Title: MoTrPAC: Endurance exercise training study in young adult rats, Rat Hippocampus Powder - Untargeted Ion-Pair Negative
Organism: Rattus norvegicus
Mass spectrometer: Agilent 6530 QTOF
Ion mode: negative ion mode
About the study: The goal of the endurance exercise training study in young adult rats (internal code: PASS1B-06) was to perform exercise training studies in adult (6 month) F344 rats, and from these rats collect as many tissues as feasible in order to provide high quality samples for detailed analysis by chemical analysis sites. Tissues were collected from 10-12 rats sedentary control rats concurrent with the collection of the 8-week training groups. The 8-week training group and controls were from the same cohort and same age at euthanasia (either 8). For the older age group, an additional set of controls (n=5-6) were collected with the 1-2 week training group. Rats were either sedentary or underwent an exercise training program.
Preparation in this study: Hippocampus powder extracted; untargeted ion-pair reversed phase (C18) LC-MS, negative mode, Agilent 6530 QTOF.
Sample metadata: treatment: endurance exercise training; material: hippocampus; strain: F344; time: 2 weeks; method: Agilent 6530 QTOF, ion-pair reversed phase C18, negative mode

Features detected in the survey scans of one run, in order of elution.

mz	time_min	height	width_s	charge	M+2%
977.912	17.17	1.5e3	9	1	-
931.534	17.17	1.2e3	46	-	-
1159.001	17.19	4.7e3	12	2	-
1137.513	17.19	4.2e3	8	2	-
867.582	17.19	2.6e3	24	-	-
959.611	17.19	1.3e3	6	-	-
1180.000	17.20	1.7e3	10	2	-
835.539	17.20	1.5e3	12	-	-
1115.023	17.20	1.4e3	11	2	-
743.645	17.20	1.3e3	7	-	-
446.331	17.22	5.6e3	8	1	-
409.312	17.27	4.2e3	9	1	-
1097.540	17.27	1.7e3	14	-	-
849.532	17.27	1.6e3	55	-	-
931.758	17.27	1.2e3	20	-	-
472.347	17.29	5.1e3	7	1	-
898.617	17.29	1.2e3	20	-	-
557.324	17.29	1.2e3	8	-	-
819.578	17.30	3.5e3	47	-	-
1077.037	17.30	1.8e3	15	-	-
863.598	17.30	1.7e3	10	-	-
917.554	17.30	1.4e3	10	-	-
901.583	17.32	1.7e3	9	-	-
861.569	17.32	1.5e3	7	-	-
1108.525	17.32	1.3e3	7	-	-
863.487	17.34	3.4e3	8	-	-
1087.524	17.35	1.7e3	10	2	-
780.515	17.35	1.5e3	8	-	-
743.642	17.35	1.4e3	5	-	-
858.558	17.35	1.4e3	8	-	-
812.513	17.35	1.3e3	8	-	-
1076.533	17.37	2.7e3	17	1	-
854.566	17.37	1.3e3	31	-	-
725.624	17.39	1.6e3	25	-	-
427.322	17.40	4.2e3	9	-	-
847.573	17.40	1.6e3	10	-	-
